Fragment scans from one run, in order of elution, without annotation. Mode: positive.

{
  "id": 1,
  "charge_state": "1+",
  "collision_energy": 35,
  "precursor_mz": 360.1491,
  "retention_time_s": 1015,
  "Mz": [324.9095, 342.8662, 324.1303, 289.0430, 306.7906, 198.0410, 180.0099, 276.9749, 258.9193, 162.9178, 144.9181, 272.2961, 127.0164, 288.1757],
  "RelativeIntensity": [10000, 9292, 2162, 1753, 1295, 989, 763, 756, 703, 622, 584, 510, 380, 311]
}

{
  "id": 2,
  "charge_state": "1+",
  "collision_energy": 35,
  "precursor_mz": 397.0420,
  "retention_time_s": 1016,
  "Mz": [306.8800, 378.9710, 335.1185, 262.9920, 351.1108, 260.9294, 280.9064, 248.9796, 272.9860, 308.8951, 361.0932, 289.0849, 333.0023, 353.0709, 290.9258, 217.0053, 278.9451],
  "RelativeIntensity": [10000, 7422, 6328, 5752, 5405, 5034, 4502, 3977, 978, 868, 781, 760, 480, 453, 336, 331, 312]
}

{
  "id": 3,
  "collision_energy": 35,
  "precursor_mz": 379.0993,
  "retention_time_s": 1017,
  "Mz": [360.9969, 181.0318, 289.0186, 248.9207, 230.9411, 319.0463, 305.0923, 182.0144, 230.0701, 247.1081, 170.0354, 307.1600, 236.1899, 333.0994, 242.9890, 351.1928, 301.0653, 262.8941],
  "RelativeIntensity": [10000, 7734, 1785, 1750, 1376, 1342, 1237, 1031, 1010, 1008, 970, 970, 912, 825, 792, 698, 662, 602]
}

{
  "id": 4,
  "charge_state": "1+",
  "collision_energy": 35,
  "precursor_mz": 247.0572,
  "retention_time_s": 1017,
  "Mz": [229.0183, 201.0461, 232.0124, 171.9407, 187.0358, 158.9714, 205.1753, 175.0674, 173.0639, 185.9643, 198.8611, 140.8661, 228.2059, 191.1547, 184.9845, 219.0535, 155.0361],
  "RelativeIntensity": [10000, 5576, 3362, 1266, 886, 649, 508, 500, 491, 435, 423, 421, 411, 404, 397, 357, 307]
}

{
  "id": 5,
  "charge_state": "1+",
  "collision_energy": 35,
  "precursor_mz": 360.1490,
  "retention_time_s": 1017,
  "Mz": [324.9560, 342.8543, 342.2090, 289.0213, 307.0050, 341.3296, 276.7726, 324.1599, 180.0171, 198.0374, 288.1556, 162.9634, 323.1923, 144.9270, 126.9653, 258.9075],
  "RelativeIntensity": [10000, 7734, 1810, 1638, 1411, 1067, 776, 740, 672, 566, 453, 441, 436, 367, 361, 311]
}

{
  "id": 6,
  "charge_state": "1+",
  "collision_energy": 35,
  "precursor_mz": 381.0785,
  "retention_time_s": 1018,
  "Mz": [363.0930, 218.9486, 345.1233, 319.1391, 200.8972, 290.9516, 247.1140, 337.0421, 336.1992, 334.9324, 274.9003],
  "RelativeIntensity": [10000, 2256, 1897, 1849, 1792, 1039, 778, 693, 618, 349, 343]
}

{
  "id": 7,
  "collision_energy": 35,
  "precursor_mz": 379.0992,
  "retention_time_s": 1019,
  "Mz": [361.2076, 181.1438, 317.1230, 307.1432, 348.7067, 290.2300, 247.1522, 358.0012, 289.0317, 343.0630, 333.1946, 315.2561, 351.0833, 230.9771, 255.1566, 278.8502, 305.2368, 360.1009],
  "RelativeIntensity": [10000, 4924, 4519, 2617, 2512, 2443, 2316, 2031, 2004, 1636, 1381, 1298, 1209, 1096, 974, 933, 881, 771]
}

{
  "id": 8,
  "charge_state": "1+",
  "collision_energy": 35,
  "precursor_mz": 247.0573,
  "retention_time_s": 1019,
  "Mz": [229.1326, 201.1137, 232.0495, 171.9397, 219.2207, 187.0971, 186.1081, 158.9449, 205.1759, 162.9331, 184.9256, 148.0034, 175.1147],
  "RelativeIntensity": [10000, 4307, 2959, 1114, 718, 580, 530, 490, 410, 361, 346, 341, 301]
}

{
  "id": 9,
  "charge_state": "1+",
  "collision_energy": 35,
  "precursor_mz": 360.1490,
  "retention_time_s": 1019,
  "Mz": [324.9389, 342.9953, 342.3343, 288.9781, 306.7324, 324.1705, 126.9885, 198.0893, 180.0411, 163.0599, 258.7894, 144.9101],
  "RelativeIntensity": [10000, 5005, 2079, 1862, 1783, 1356, 824, 557, 404, 374, 356, 355]
}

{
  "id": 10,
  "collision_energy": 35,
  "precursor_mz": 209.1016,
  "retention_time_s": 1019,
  "Mz": [162.9466, 190.9883, 167.8937, 145.0040, 177.0711, 181.1635, 200.0599, 149.0708, 193.1174, 167.0180],
  "RelativeIntensity": [10000, 3228, 1995, 1216, 718, 505, 435, 414, 334, 322]
}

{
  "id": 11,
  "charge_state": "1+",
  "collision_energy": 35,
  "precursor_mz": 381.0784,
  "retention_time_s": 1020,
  "Mz": [362.9734, 219.0039, 201.0244, 319.0927, 345.0597, 337.1022, 246.9426, 291.0949, 336.0913, 335.2196, 275.0360],
  "RelativeIntensity": [10000, 3242, 2720, 1686, 1561, 1170, 805, 687, 654, 527, 367]
}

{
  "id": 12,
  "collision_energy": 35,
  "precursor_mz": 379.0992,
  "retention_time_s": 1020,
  "Mz": [361.1006, 181.0775, 333.0900, 360.2203, 317.1475, 230.9916, 280.9278, 304.1573, 288.7767, 319.8749, 263.1532, 323.0796, 321.0666, 243.0664, 313.2104, 343.2434, 287.9355, 186.1515],
  "RelativeIntensity": [10000, 9873, 3977, 3289, 2203, 1982, 1713, 1466, 1361, 1342, 1284, 1193, 1116, 1010, 981, 972, 920, 790]
}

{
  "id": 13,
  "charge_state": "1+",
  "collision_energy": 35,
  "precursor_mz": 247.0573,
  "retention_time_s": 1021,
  "Mz": [228.9868, 201.0713, 231.8809, 175.1179, 205.8472, 184.9090, 171.8792, 176.2012, 172.9290, 163.0498, 191.1339, 187.2049, 228.0773, 169.0067],
  "RelativeIntensity": [10000, 3682, 3352, 1025, 620, 587, 498, 475, 467, 456, 453, 396, 388, 337]
}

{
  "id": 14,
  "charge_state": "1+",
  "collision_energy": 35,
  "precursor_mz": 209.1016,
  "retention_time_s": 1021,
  "Mz": [162.9270, 191.1083, 168.0344, 181.0611, 144.9928, 176.9174, 153.0888, 172.9851],
  "RelativeIntensity": [10000, 2399, 1876, 822, 643, 612, 403, 326]
}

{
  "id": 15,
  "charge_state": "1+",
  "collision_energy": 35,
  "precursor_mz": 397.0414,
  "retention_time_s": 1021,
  "Mz": [306.9533, 378.9739, 335.0200, 263.0478, 351.1024, 248.9359, 261.0023, 281.0040, 288.9367, 273.0240, 309.1050, 360.8994, 280.3284, 333.0620, 217.0146, 290.9872],
  "RelativeIntensity": [10000, 7441, 6118, 5522, 5483, 4602, 4590, 4138, 1159, 961, 859, 721, 487, 451, 410, 323]
}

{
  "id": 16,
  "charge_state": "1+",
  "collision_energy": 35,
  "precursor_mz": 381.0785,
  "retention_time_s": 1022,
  "Mz": [363.0718, 200.9877, 319.0081, 219.0458, 345.0204, 337.0463, 290.9185, 247.1488, 275.0726],
  "RelativeIntensity": [10000, 2925, 2377, 2161, 1807, 903, 704, 515, 346]
}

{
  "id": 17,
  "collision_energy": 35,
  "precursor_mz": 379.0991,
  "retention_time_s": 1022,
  "Mz": [181.0401, 361.1087, 333.2597, 314.2263, 230.9624, 342.1547, 277.0923, 290.9460, 282.7338, 276.1296, 255.0517, 307.2273, 349.2494, 301.3186, 319.1866, 169.1169, 343.1636, 334.1493],
  "RelativeIntensity": [10000, 7441, 3047, 2362, 1879, 1672, 1656, 1626, 1425, 1372, 1208, 992, 817, 759, 690, 651, 563, 559]
}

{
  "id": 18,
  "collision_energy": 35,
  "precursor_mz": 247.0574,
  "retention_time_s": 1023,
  "Mz": [229.0803, 200.9543, 232.0584, 173.0797, 186.9682, 171.8692, 205.9595, 211.0770, 190.8773, 177.1031, 218.2287, 175.1425, 224.0246, 114.9537],
  "RelativeIntensity": [10000, 3420, 2292, 732, 726, 652, 635, 605, 378, 376, 359, 355, 351, 327]
}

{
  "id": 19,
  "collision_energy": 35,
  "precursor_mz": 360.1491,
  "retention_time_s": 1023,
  "Mz": [324.9011, 342.8309, 288.8458, 306.8227, 180.0478, 198.0751, 127.0518, 259.0999, 323.9648, 162.9526, 297.1401],
  "RelativeIntensity": [10000, 5820, 906, 881, 679, 599, 466, 381, 379, 374, 336]
}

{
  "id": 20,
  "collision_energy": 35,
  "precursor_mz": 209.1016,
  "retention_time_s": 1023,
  "Mz": [162.9357, 190.9997, 167.9519, 176.9717, 181.1311, 145.0496, 173.0866, 153.0843, 167.0184, 193.0861],
  "RelativeIntensity": [10000, 3682, 1416, 1313, 989, 850, 493, 490, 406, 381]
}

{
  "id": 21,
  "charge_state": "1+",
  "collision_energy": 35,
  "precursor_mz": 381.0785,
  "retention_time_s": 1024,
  "Mz": [363.1253, 201.0318, 319.1301, 219.0025, 345.1508, 336.9899, 290.8901, 247.0997, 275.0760, 336.1000, 334.2598],
  "RelativeIntensity": [10000, 2805, 2778, 2566, 1770, 1115, 953, 616, 424, 337, 316]
}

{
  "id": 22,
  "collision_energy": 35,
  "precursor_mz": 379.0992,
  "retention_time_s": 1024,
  "Mz": [361.1194, 181.0615, 333.2802, 360.0146, 317.0271, 243.0704, 342.2866, 277.1155, 318.9936, 231.1590, 291.0772, 289.1187, 313.0493, 343.0961, 261.2711, 354.7865, 349.0083, 369.9835],
  "RelativeIntensity": [10000, 7539, 6260, 2896, 2559, 2324, 2126, 1915, 1780, 1636, 1587, 1583, 1434, 1309, 1295, 1295, 1289, 1215]
}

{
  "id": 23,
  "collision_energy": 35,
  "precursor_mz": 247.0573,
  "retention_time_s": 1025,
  "Mz": [229.1008, 201.0353, 232.0987, 186.8520, 228.0468, 172.0694, 204.9614, 216.8198, 189.0412, 176.8719, 184.9576, 219.1510, 173.1864, 175.0121, 125.1445, 182.8982, 157.0289, 145.1171],
  "RelativeIntensity": [10000, 6357, 4785, 1655, 1481, 1049, 874, 839, 818, 681, 630, 599, 598, 595, 587, 546, 439, 430]
}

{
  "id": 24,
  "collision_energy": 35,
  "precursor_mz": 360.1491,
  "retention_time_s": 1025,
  "Mz": [324.7692, 342.9197, 342.2314, 288.9573, 341.4215, 306.9861, 126.9734, 198.0695, 258.9630, 276.7399, 162.9162, 179.9141, 271.3329, 296.2547],
  "RelativeIntensity": [10000, 6938, 1852, 1692, 823, 760, 598, 520, 473, 398, 388, 349, 334, 318]
}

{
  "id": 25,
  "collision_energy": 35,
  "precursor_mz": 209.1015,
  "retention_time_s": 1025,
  "Mz": [162.8848, 191.0813, 168.0190, 144.8863, 181.1045, 177.1032, 172.9502, 149.0604, 164.9994, 167.0879, 200.0856],
  "RelativeIntensity": [10000, 3267, 1588, 732, 677, 675, 503, 378, 349, 347, 323]
}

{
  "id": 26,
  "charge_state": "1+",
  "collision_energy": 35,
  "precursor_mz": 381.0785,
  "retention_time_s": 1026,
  "Mz": [363.0597, 218.9642, 318.9811, 200.9988, 290.9106, 345.0223, 337.0297, 246.9896, 336.4170, 321.0172, 335.0081],
  "RelativeIntensity": [10000, 2100, 1830, 1516, 1385, 1284, 958, 700, 421, 346, 329]
}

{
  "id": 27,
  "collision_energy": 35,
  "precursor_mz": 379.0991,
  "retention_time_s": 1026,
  "Mz": [361.1147, 181.1472, 316.9118, 307.0908, 301.0257, 289.1175, 290.0701, 277.0414, 275.1133, 331.0940, 230.0800, 255.1855, 333.0423, 291.0923, 276.1347, 311.0515, 243.0800, 273.3428],
  "RelativeIntensity": [10000, 3584, 2727, 2090, 1509, 1498, 1498, 1371, 1296, 1290, 1252, 1208, 1091, 1001, 977, 953, 948, 912]
}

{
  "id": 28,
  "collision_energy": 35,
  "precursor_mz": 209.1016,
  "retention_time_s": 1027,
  "Mz": [162.9095, 190.9653, 168.0007, 181.1152, 176.9649, 173.0322, 144.9882, 148.9836, 164.9347, 194.0769],
  "RelativeIntensity": [10000, 3828, 1260, 947, 763, 530, 517, 439, 346, 316]
}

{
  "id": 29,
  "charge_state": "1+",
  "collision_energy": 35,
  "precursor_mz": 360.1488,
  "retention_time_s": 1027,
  "Mz": [324.9936, 342.8488, 324.3622, 306.9885, 288.9608, 180.0902, 276.7061, 126.9305, 197.9917, 258.8536, 272.1511, 162.9108, 297.0780, 294.7244],
  "RelativeIntensity": [10000, 9224, 3223, 1796, 1749, 788, 638, 637, 585, 555, 472, 416, 316, 304]
}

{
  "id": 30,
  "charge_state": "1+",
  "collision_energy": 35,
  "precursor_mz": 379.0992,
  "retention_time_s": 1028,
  "Mz": [361.0442, 333.0017, 181.1498, 247.0745, 203.1937, 298.1199, 182.0054, 275.1076, 289.0182, 316.9433, 312.0762, 277.0850, 350.9471, 198.8063, 356.2176, 249.0649, 313.1205, 319.0036],
  "RelativeIntensity": [10000, 6914, 4973, 3547, 3398, 2996, 2639, 2163, 2124, 1907, 1547, 1394, 1295, 1293, 1266, 1216, 1205, 1198]
}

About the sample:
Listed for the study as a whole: Petroselinum crispum, blank sample
Instrument: LTQ-FT (Thermo Fisher Scientific)
This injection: tissue: shoot; cultivar: Paramount; organism: Petroselinum crispum; treatment: cultivation shelf grown, 34S labeled
Title: LC-MS analysis of parsley
Repository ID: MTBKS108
